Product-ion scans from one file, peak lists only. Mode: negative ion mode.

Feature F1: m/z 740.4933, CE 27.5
61.9870 <999>

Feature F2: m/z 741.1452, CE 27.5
61.9870 <48> 121.0284 <999> 165.0184 <729> 191.0553 <75>
209.1177 <171> 210.1210 <91> 277.2175 <49> 293.2125 <90>
294.2157 <82> 357.0615 <87> 505.2581 <55> 741.1465 <50>

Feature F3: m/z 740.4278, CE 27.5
59.0123 <40> 61.9870 <118> 78.9578 <364> 83.0490 <73>
152.9949 <128> 163.1121 <58> 168.0423 <59> 209.1177 <850>
224.0686 <53> 227.1280 <101> 255.2328 <553> 256.2356 <44>
277.2169 <85> 397.1331 <69> 505.2574 <61> 690.4347 <999>
691.4374 <203>

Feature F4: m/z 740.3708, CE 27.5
61.9870 <999>

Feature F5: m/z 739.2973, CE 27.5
133.0285 <43> 151.0027 <45> 191.0555 <47> 284.0327 <347>
285.0403 <999> 286.0437 <80> 739.2968 <444>

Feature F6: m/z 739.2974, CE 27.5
151.0026 <46> 191.0553 <71> 284.0326 <352> 285.0402 <999>
286.0439 <71> 739.2963 <469>

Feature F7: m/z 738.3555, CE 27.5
61.9870 <999>

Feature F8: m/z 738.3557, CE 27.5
61.9870 <999>

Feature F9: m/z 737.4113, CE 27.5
59.0125 <72> 69.0333 <44> 71.0126 <57> 78.9576 <29>
80.9639 <35> 89.0231 <25> 101.0230 <36> 151.1112 <29>
161.0960 <47> 179.1071 <76> 191.0552 <24> 197.1176 <428>
198.1212 <23> 255.2324 <26> 277.2172 <529> 278.2194 <38>
737.4111 <999>

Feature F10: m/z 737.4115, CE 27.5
59.0124 <131> 69.0332 <36> 71.0126 <107> 78.9578 <154>
101.0230 <46> 122.9842 <56> 125.0959 <44> 152.9947 <46>
171.1015 <44> 179.1065 <61> 191.0551 <42> 197.1176 <879>
198.1211 <53> 201.1124 <135> 207.1014 <38> 225.1128 <112>
253.0934 <36> 255.2325 <295> 277.2172 <327> 679.3829 <92>
737.4109 <999>

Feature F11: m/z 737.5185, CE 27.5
59.0125 <200> 81.0334 <66> 83.0490 <177> 225.1606 <122>
451.3291 <74> 677.4970 <999> 678.4998 <177>

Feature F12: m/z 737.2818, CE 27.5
61.9870 <66> 133.0286 <52> 151.0027 <52> 255.0302 <46>
284.0327 <374> 285.0403 <999> 286.0441 <82> 737.2816 <504>

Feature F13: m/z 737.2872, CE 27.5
59.0125 <135> 69.0331 <55> 71.0125 <124> 85.0282 <109>
89.0232 <86> 97.0284 <74> 99.0439 <142> 101.0232 <108>
113.0235 <56> 191.0547 <50> 193.0498 <40> 201.1123 <41>
363.1659 <999> 364.1681 <73> 373.1138 <112>

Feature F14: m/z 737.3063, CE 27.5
61.9870 <61> 71.0125 <106> 78.9847 <66> 79.9560 <136>
80.9639 <735> 85.0282 <83> 87.0075 <43> 94.9796 <174>
101.0232 <51> 106.9797 <44> 111.0076 <105> 125.0236 <40>
134.9748 <52> 148.9904 <67> 152.9853 <75> 164.9854 <143>
191.0189 <108> 191.0553 <205> 209.1176 <88> 225.0070 <276>
509.1687 <59> 737.3058 <999>

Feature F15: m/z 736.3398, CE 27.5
61.9870 <999>

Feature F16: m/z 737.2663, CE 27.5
59.0125 <999> 68.9969 <236> 69.0332 <240> 71.0125 <862>
85.0282 <212> 89.0232 <822> 93.0333 <172> 101.0232 <733>
107.0491 <137> 113.0233 <389> 119.0339 <314> 121.0284 <227>
148.0520 <693> 153.0547 <229> 161.0448 <135> 163.0755 <400>
179.0345 <126> 179.0557 <123> 191.0556 <123> 341.0877 <294>
429.1397 <275> 505.1714 <529>

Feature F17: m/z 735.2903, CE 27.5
61.9870 <426> 71.0125 <116> 78.9846 <74> 79.9560 <139>
80.9639 <859> 85.0282 <52> 94.9797 <190> 101.0232 <36>
106.9797 <39> 122.9747 <37> 125.0232 <35> 134.9749 <55>
148.9906 <83> 152.9854 <90> 164.9854 <155> 191.0554 <127>
206.9962 <42> 209.1180 <37> 225.0069 <261> 735.2900 <999>

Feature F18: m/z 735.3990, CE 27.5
71.0125 <88> 78.9847 <63> 79.9561 <128> 80.9639 <754>
87.0074 <32> 94.9796 <169> 122.9742 <38> 134.9748 <64>
148.9901 <52> 152.9850 <64> 164.9856 <105> 225.0070 <186>
255.2329 <71> 329.2309 <45> 479.1561 <33> 735.3954 <999>

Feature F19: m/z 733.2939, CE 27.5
59.0125 <368> 69.0332 <41> 71.0125 <378> 73.0282 <62>
85.0282 <127> 89.0232 <206> 101.0232 <234> 113.0233 <139>
119.0338 <72> 121.1012 <93> 161.0447 <73> 191.0552 <43>
345.1552 <999> 346.1586 <78>

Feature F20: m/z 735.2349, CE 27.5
59.0125 <529> 69.0332 <433> 71.0126 <389> 85.0282 <72>
89.0231 <422> 93.0332 <143> 97.0283 <617> 101.0233 <205>
113.0232 <118> 119.0337 <100> 121.0284 <55> 123.0441 <129>
149.0598 <185> 167.0702 <69> 193.0499 <395> 373.1138 <999>
374.1173 <118>

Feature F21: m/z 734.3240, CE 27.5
61.9870 <999>

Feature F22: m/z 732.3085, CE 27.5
61.9870 <999>

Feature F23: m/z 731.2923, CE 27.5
59.0126 <263> 68.9969 <407> 69.0333 <139> 71.0126 <216>
85.0283 <83> 89.0232 <210> 93.0333 <63> 95.0127 <460>
96.9588 <218> 97.0284 <129> 101.0233 <869> 113.0235 <93>
119.0339 <110> 121.0285 <128> 123.0442 <147> 155.0341 <999>
191.0555 <217> 467.2115 <161> 499.1976 <759> 500.2010 <99>
551.2277 <79> 731.2940 <76>

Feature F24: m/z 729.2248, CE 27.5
59.0125 <400> 61.9870 <108> 69.0332 <496> 71.0125 <285>
73.0282 <50> 85.0282 <141> 89.0232 <231> 93.0334 <142>
97.0283 <732> 101.0232 <163> 113.0234 <140> 119.0338 <61>
121.0282 <85> 123.0441 <131> 139.0388 <82> 141.0182 <64>
149.0599 <185> 191.0554 <212> 193.0499 <228> 373.1140 <160>
453.1369 <115> 729.2198 <999>

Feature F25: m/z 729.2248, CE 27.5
59.0125 <499> 69.0332 <588> 71.0125 <344> 89.0231 <380>
93.0333 <174> 97.0283 <995> 101.0232 <159> 113.0232 <129>
119.0339 <156> 121.0284 <103> 123.0440 <272> 141.0183 <91>
149.0598 <271> 150.0312 <92> 165.0184 <83> 165.0549 <94>
179.0547 <97> 191.0547 <99> 193.0498 <351> 195.0657 <88>
373.1137 <768> 729.2219 <999>

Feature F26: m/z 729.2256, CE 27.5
59.0125 <355> 61.9870 <611> 69.0333 <488> 71.0125 <325>
85.0281 <135> 89.0232 <243> 93.0333 <130> 95.0125 <47>
97.0283 <623> 101.0233 <134> 113.0232 <171> 119.0340 <92>
121.0285 <57> 123.0442 <144> 149.0233 <84> 149.0598 <186>
191.0550 <101> 193.0498 <267> 373.1140 <372> 374.1162 <45>
493.1969 <46> 729.2239 <999>

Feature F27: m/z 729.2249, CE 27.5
59.0125 <573> 69.0333 <747> 71.0125 <418> 85.0282 <101>
89.0232 <426> 93.0334 <191> 97.0283 <836> 101.0232 <239>
113.0233 <203> 119.0340 <138> 121.0285 <127> 121.0647 <67>
123.0441 <244> 149.0237 <142> 149.0599 <361> 179.0551 <63>
191.0553 <130> 193.0499 <587> 355.1035 <199> 373.1140 <705>
374.1176 <57> 729.2232 <999>

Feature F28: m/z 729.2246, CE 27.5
59.0125 <437> 69.0332 <467> 71.0126 <257> 87.0074 <68>
89.0232 <299> 93.0332 <118> 97.0283 <568> 101.0232 <165>
113.0233 <113> 119.0339 <103> 121.0280 <60> 123.0441 <215>
141.0183 <55> 149.0233 <82> 149.0597 <191> 179.0562 <91>
183.0289 <64> 191.0552 <52> 193.0497 <267> 355.1030 <75>
373.1139 <437> 729.2238 <999>

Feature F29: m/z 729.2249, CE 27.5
59.0125 <573> 69.0333 <747> 71.0125 <418> 85.0282 <101>
89.0232 <426> 93.0334 <191> 97.0283 <836> 101.0232 <239>
113.0233 <203> 119.0340 <138> 121.0285 <127> 121.0647 <67>
123.0441 <244> 149.0237 <142> 149.0599 <361> 179.0551 <63>
191.0553 <130> 193.0499 <587> 355.1035 <199> 373.1140 <705>
374.1176 <57> 729.2232 <999>

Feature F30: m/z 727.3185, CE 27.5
59.0125 <999> 61.9871 <88> 68.9969 <211> 71.0125 <793>
85.0282 <207> 89.0231 <872> 93.0334 <167> 101.0232 <691>
107.0491 <115> 113.0233 <356> 119.0339 <329> 121.0284 <244>
153.0548 <120> 161.0448 <115> 179.0341 <180> 179.0553 <121>
191.0553 <205> 341.0877 <183> 463.2355 <137> 495.2236 <893>
496.2263 <125> 565.2725 <160>

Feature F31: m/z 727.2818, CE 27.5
85.0283 <61> 93.0333 <91> 135.0442 <72> 161.0236 <48>
179.0338 <59> 191.0553 <999> 192.0583 <41> 353.0876 <127>
727.2842 <84>

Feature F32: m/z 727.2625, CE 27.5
59.0125 <83> 61.9871 <68> 71.0126 <66> 93.0333 <62>
96.9590 <97> 100.0029 <70> 116.0495 <111> 142.0652 <109>
186.0548 <61> 191.0553 <261> 209.1178 <141> 229.0613 <102>
235.0871 <113> 237.1030 <162> 247.0874 <238> 263.0822 <158>
265.0980 <493> 291.0777 <218> 304.1085 <61> 317.1299 <55>
495.1671 <349> 727.2613 <999>

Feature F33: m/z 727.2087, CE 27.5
85.0281 <52> 191.0553 <999> 192.0584 <48> 353.0871 <148>

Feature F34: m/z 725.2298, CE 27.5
67.0176 <40> 85.0282 <51> 87.0074 <65> 93.0333 <272>
134.0363 <79> 173.0448 <75> 191.0553 <999> 367.1031 <283>

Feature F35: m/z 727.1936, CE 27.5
59.0125 <370> 71.0126 <209> 73.0281 <135> 85.0282 <587>
87.0075 <999> 95.0126 <224> 97.0282 <297> 103.0388 <114>
109.0282 <94> 113.0233 <181> 115.0025 <109> 127.0391 <171>
139.0027 <142> 145.0498 <95> 175.0240 <604> 199.0241 <405>
217.0347 <212> 303.0714 <173> 345.0830 <93> 387.0934 <206>
709.1831 <180> 727.1915 <191>

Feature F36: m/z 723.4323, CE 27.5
59.0125 <52> 209.1176 <737> 210.1210 <42> 227.1284 <86>
235.0818 <51> 253.0925 <91> 277.2170 <999> 278.2206 <84>

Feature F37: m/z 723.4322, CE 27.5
83.0489 <43> 209.1176 <999> 210.1210 <57> 227.1283 <100>
253.0927 <73> 277.2170 <472> 278.2205 <40>

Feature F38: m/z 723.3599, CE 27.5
59.0125 <796> 61.9869 <52> 68.9969 <166> 69.0332 <51>
71.0125 <115> 78.9578 <63> 89.0231 <89> 95.0127 <209>
101.0232 <456> 113.0234 <95> 121.0283 <99> 123.0441 <394>
155.0341 <653> 191.0546 <56> 195.1383 <48> 209.0450 <61>
209.1177 <52> 223.1327 <43> 225.0764 <168> 293.2122 <999>
294.2151 <88> 317.2111 <134>

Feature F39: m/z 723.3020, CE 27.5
284.0325 <373> 285.0401 <999> 286.0437 <67> 723.3013 <559>

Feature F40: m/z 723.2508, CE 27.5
67.0176 <106> 71.0125 <50> 85.0282 <93> 87.0074 <116>
93.0333 <707> 109.0285 <60> 111.0440 <93> 133.0284 <138>
135.0441 <378> 160.0157 <77> 161.0231 <55> 173.0446 <237>
179.0342 <142> 191.0553 <999> 215.0553 <95> 351.0717 <348>
352.0782 <90> 394.0898 <66> 561.1970 <902> 562.2015 <150>
603.2076 <50> 723.2494 <244>

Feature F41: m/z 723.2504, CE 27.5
85.0282 <55> 93.0333 <57> 135.0442 <43> 161.0235 <40>
191.0553 <999> 353.0875 <115> 723.2495 <75>

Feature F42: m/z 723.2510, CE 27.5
59.0125 <838> 69.0332 <117> 71.0125 <524> 85.0282 <176>
89.0231 <489> 93.0333 <161> 101.0232 <341> 113.0234 <220>
119.0339 <221> 121.0285 <419> 147.0806 <103> 148.0520 <999>
163.0756 <575> 173.0595 <123> 179.0550 <95> 191.0549 <129>
191.0708 <172> 371.1352 <94> 447.1651 <100> 491.1575 <106>
543.1872 <89> 723.2501 <832>

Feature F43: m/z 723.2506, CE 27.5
59.0125 <997> 69.0332 <143> 71.0125 <694> 85.0283 <230>
89.0232 <605> 93.0333 <177> 101.0233 <382> 113.0234 <283>
119.0339 <270> 121.0285 <493> 147.0807 <134> 148.0520 <999>
163.0756 <665> 173.0600 <157> 179.0553 <121> 191.0549 <144>
191.0708 <185> 371.1345 <106> 447.1667 <121> 491.1565 <115>
543.1879 <110> 723.2501 <902>

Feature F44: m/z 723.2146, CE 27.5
59.0125 <203> 67.0176 <163> 69.0332 <129> 71.0126 <95>
85.0283 <80> 87.0075 <164> 93.0333 <999> 101.0231 <57>
111.0439 <148> 128.0340 <62> 133.0285 <111> 135.0441 <150>
173.0447 <460> 179.0338 <93> 191.0554 <501> 335.1248 <62>
336.1086 <141> 351.0716 <134> 367.1029 <128> 543.1503 <515>
544.1505 <73> 723.2126 <249>

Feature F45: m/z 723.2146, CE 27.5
59.0125 <203> 67.0176 <163> 69.0332 <129> 71.0126 <95>
85.0283 <80> 87.0075 <164> 93.0333 <999> 101.0231 <57>
111.0439 <148> 128.0340 <62> 133.0285 <111> 135.0441 <150>
173.0447 <460> 179.0338 <93> 191.0554 <501> 335.1248 <62>
336.1086 <141> 351.0716 <134> 367.1029 <128> 543.1503 <515>
544.1505 <73> 723.2126 <249>

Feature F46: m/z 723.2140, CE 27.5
67.0176 <61> 85.0282 <112> 87.0075 <99> 93.0334 <434>
111.0440 <62> 132.0206 <75> 133.0285 <151> 135.0442 <143>
160.0157 <181> 161.0233 <67> 173.0448 <224> 177.0190 <54>
179.0343 <79> 191.0554 <999> 193.0496 <63> 215.0554 <70>
351.0714 <203> 367.1034 <74> 369.0973 <70> 531.1517 <124>
543.1505 <217> 723.2139 <353>

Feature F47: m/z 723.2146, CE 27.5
59.0125 <203> 67.0176 <163> 69.0332 <129> 71.0126 <95>
85.0283 <80> 87.0075 <164> 93.0333 <999> 101.0231 <57>
111.0439 <148> 128.0340 <62> 133.0285 <111> 135.0441 <150>
173.0447 <460> 179.0338 <93> 191.0554 <501> 335.1248 <62>
336.1086 <141> 351.0716 <134> 367.1029 <128> 543.1503 <515>
544.1505 <73> 723.2126 <249>

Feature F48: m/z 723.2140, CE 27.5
67.0176 <75> 85.0282 <105> 87.0075 <83> 93.0333 <477>
111.0441 <74> 132.0207 <78> 133.0285 <157> 135.0442 <137>
160.0157 <168> 161.0236 <68> 173.0447 <226> 177.0185 <67>
179.0341 <87> 191.0554 <999> 215.0555 <66> 351.0714 <188>
367.1030 <79> 369.0980 <75> 411.1085 <61> 531.1503 <112>
543.1507 <198> 723.2131 <288>

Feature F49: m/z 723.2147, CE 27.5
59.0125 <51> 67.0176 <77> 71.0125 <65> 85.0283 <125>
87.0076 <80> 93.0334 <474> 111.0441 <68> 132.0208 <68>
133.0287 <146> 135.0443 <131> 160.0158 <155> 161.0235 <71>
173.0447 <214> 177.0185 <63> 179.0342 <67> 191.0555 <999>
193.0502 <50> 351.0715 <146> 369.0975 <59> 531.1501 <95>
543.1508 <141> 723.2141 <272>

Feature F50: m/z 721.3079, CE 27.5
59.0126 <77> 61.9870 <66> 71.0125 <126> 93.0333 <75>
134.0363 <87> 135.0804 <83> 137.0962 <284> 149.0237 <103>
149.0601 <66> 150.0313 <343> 155.1068 <999> 165.0547 <186>
179.0709 <67> 181.0859 <76> 191.0554 <259> 199.0970 <209>
524.2264 <76> 525.2332 <64> 579.2425 <91> 673.2858 <150>
703.2975 <299> 721.3077 <680>

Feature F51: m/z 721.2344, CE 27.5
59.0125 <302> 61.9870 <42> 93.0333 <73> 157.1225 <152>
185.1176 <127> 191.0554 <193> 203.1282 <999> 204.1312 <57>
245.1391 <632> 246.1421 <45> 431.0956 <48>

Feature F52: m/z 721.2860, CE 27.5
61.9870 <91> 78.9578 <61> 133.0286 <48> 151.0031 <41>
191.0553 <63> 255.0295 <40> 256.0378 <42> 284.0327 <433>
285.0403 <999> 286.0432 <66> 721.2864 <666>

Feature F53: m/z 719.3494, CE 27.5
59.0126 <126> 61.9870 <116> 71.0125 <136> 83.0490 <92>
85.0283 <97> 89.0234 <61> 93.0334 <118> 101.0232 <95>
113.0235 <61> 169.1224 <360> 173.0454 <89> 191.0554 <707>
197.1176 <714> 209.1177 <999> 210.1211 <73> 227.1280 <97>
285.0409 <74> 314.0445 <70> 622.1540 <133> 687.3231 <766>
688.3252 <123> 719.3524 <644>

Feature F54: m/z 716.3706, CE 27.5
61.9870 <999>

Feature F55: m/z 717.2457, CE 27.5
59.0125 <237> 69.0332 <266> 71.0125 <153> 89.0232 <170>
95.0490 <94> 101.0232 <90> 113.0233 <137> 119.0338 <65>
151.0754 <89> 169.0861 <94> 179.0552 <45> 195.0660 <84>
213.0763 <179> 341.1086 <188> 375.1293 <999> 376.1331 <74>

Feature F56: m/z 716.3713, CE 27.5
61.9871 <999>

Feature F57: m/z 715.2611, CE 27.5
59.0125 <999> 71.0126 <729> 85.0281 <161> 89.0231 <976>
101.0233 <315> 113.0233 <307> 119.0339 <326> 135.0443 <131>
136.0155 <123> 143.0339 <88> 150.0314 <112> 151.0392 <161>
162.0313 <339> 165.0554 <108> 177.0548 <307> 179.0345 <86>
179.0553 <220> 191.0551 <288> 195.0652 <104> 357.1342 <81>
505.1867 <148> 535.1962 <82>

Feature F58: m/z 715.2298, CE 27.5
59.0125 <319> 69.0332 <264> 71.0125 <198> 85.0282 <41>
89.0231 <240> 93.0334 <60> 97.0283 <347> 101.0232 <94>
113.0233 <75> 119.0339 <83> 123.0440 <79> 149.0598 <133>
167.0705 <73> 193.0498 <241> 373.1136 <999> 374.1172 <71>

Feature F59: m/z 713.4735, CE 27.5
59.0124 <16> 61.9869 <18> 69.0333 <9> 71.0125 <15>
81.0333 <12> 85.0280 <8> 87.0074 <7> 89.0231 <19>
93.0333 <15> 101.0229 <8> 121.0281 <6> 123.0443 <12>
125.0231 <28> 135.0437 <10> 177.0187 <17> 179.0540 <6>
191.0552 <48> 355.1033 <11> 432.4474 <6> 655.7704 <6>
677.4959 <27> 713.4734 <999>

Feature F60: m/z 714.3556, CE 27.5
61.9870 <999>

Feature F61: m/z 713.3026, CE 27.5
59.0125 <847> 61.9870 <85> 69.0332 <99> 71.0125 <576>
85.0282 <281> 89.0232 <472> 93.0334 <175> 101.0233 <331>
113.0233 <220> 119.0339 <194> 121.0284 <370> 145.0648 <71>
147.0806 <74> 161.0447 <77> 173.0600 <170> 191.0550 <299>
191.0708 <203> 397.1133 <65> 437.2178 <141> 481.2078 <93>
533.2406 <111> 713.3020 <999>

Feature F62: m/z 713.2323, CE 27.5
59.0125 <69> 61.9871 <185> 68.9969 <47> 69.0333 <54>
101.0233 <133> 125.0236 <62> 134.0365 <58> 135.0442 <922>
161.0235 <101> 173.0598 <128> 179.0342 <999> 180.0374 <50>
191.0555 <132> 217.0503 <75> 551.1769 <954> 552.1804 <129>

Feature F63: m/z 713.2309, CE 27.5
59.0125 <57> 61.9870 <293> 68.9969 <48> 69.0333 <40>
101.0232 <125> 125.0236 <53> 134.0362 <40> 135.0442 <820>
161.0235 <80> 173.0599 <120> 179.0342 <999> 217.0501 <82>
476.2005 <41> 551.1769 <810> 552.1801 <107>

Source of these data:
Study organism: Lonicera japonica
Mass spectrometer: Q Exactive
Title: Reference metabolome of Lonicera japonica, several tissues, redundant spectra removed
